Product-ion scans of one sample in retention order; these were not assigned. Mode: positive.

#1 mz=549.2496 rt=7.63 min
mass=52.4754, height=3 / mass=56.4880, height=5 / mass=58.4629, height=4 / mass=73.4583, height=4 / mass=94.2037, height=4 / mass=98.5997, height=4 / mass=140.7803, height=4 / mass=173.2500, height=4 / mass=207.3969, height=4 / mass=325.6365, height=4 / mass=484.0123, height=5 / mass=521.2552, height=25 / mass=549.2504, height=100

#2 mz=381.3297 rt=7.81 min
mass=116.9723, height=3 / mass=116.9839, height=2 / mass=129.0484, height=17 / mass=131.0276, height=3 / mass=145.0430, height=23 / mass=163.8008, height=2 / mass=173.0110, height=5 / mass=174.9902, height=10 / mass=177.0054, height=3 / mass=185.0116, height=5 / mass=189.0061, height=12 / mass=245.9210, height=3 / mass=250.1297, height=2 / mass=257.0911, height=3 / mass=284.8997, height=3 / mass=317.1626, height=15 / mass=335.1733, height=9 / mass=381.3303, height=100

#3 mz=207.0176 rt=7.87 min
mass=115.9643, height=100 / mass=116.9721, height=4 / mass=133.9749, height=38 / mass=156.9912, height=4 / mass=165.9912, height=6 / mass=184.0019, height=11

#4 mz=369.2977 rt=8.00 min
mass=67.0545, height=3 / mass=76.9726, height=4 / mass=81.0701, height=5 / mass=83.0854, height=4 / mass=135.0376, height=4 / mass=202.2540, height=4 / mass=214.0968, height=4 / mass=294.9833, height=4 / mass=369.2985, height=100

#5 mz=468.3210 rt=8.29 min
mass=172.0499, height=8 / mass=173.0571, height=2 / mass=187.0373, height=1 / mass=213.0889, height=2 / mass=238.8424, height=1 / mass=319.2617, height=20 / mass=468.3212, height=100

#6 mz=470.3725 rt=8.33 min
mass=147.8656, height=6 / mass=229.1217, height=12 / mass=307.2581, height=11 / mass=356.6974, height=7 / mass=470.3736, height=100

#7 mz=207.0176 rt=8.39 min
mass=115.9643, height=100 / mass=116.9724, height=6 / mass=133.9749, height=39 / mass=156.9906, height=4 / mass=165.1138, height=3 / mass=165.9911, height=6 / mass=184.0019, height=12

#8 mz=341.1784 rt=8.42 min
mass=53.9587, height=6 / mass=57.0705, height=6 / mass=132.9956, height=30 / mass=159.0112, height=11 / mass=172.9911, height=13 / mass=176.9859, height=39 / mass=187.0067, height=35 / mass=189.0054, height=8 / mass=191.0013, height=100 / mass=197.0634, height=8 / mass=201.0222, height=11 / mass=205.0177, height=40 / mass=273.0526, height=8 / mass=305.3082, height=8 / mass=308.9014, height=10

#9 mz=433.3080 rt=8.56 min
mass=53.0075, height=1 / mass=55.9496, height=1 / mass=66.0254, height=1 / mass=70.0694, height=1 / mass=150.0677, height=6 / mass=151.0754, height=11 / mass=152.0791, height=2 / mass=191.1070, height=6 / mass=192.1117, height=1 / mass=221.1815, height=1 / mass=228.9300, height=1 / mass=229.0021, height=2 / mass=259.7330, height=2 / mass=393.2977, height=1 / mass=414.3495, height=10 / mass=415.3517, height=5 / mass=433.3087, height=100

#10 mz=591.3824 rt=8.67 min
mass=54.0282, height=4 / mass=204.0491, height=21 / mass=206.0639, height=100 / mass=207.0673, height=6 / mass=307.0745, height=41 / mass=470.3481, height=34 / mass=529.6500, height=5

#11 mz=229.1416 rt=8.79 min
mass=96.9818, height=3 / mass=104.9689, height=2 / mass=211.1257, height=22 / mass=229.1415, height=100

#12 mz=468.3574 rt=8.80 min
mass=186.0655, height=12 / mass=305.2817, height=9 / mass=306.2841, height=1 / mass=468.3583, height=100

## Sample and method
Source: Homo sapiens
MS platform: Q Exactive
Preparation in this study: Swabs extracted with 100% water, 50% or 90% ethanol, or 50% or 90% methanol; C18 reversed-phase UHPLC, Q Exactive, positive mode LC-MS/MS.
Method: C18 RP-UHPLC Q Exactive positive
Material: feces
Title: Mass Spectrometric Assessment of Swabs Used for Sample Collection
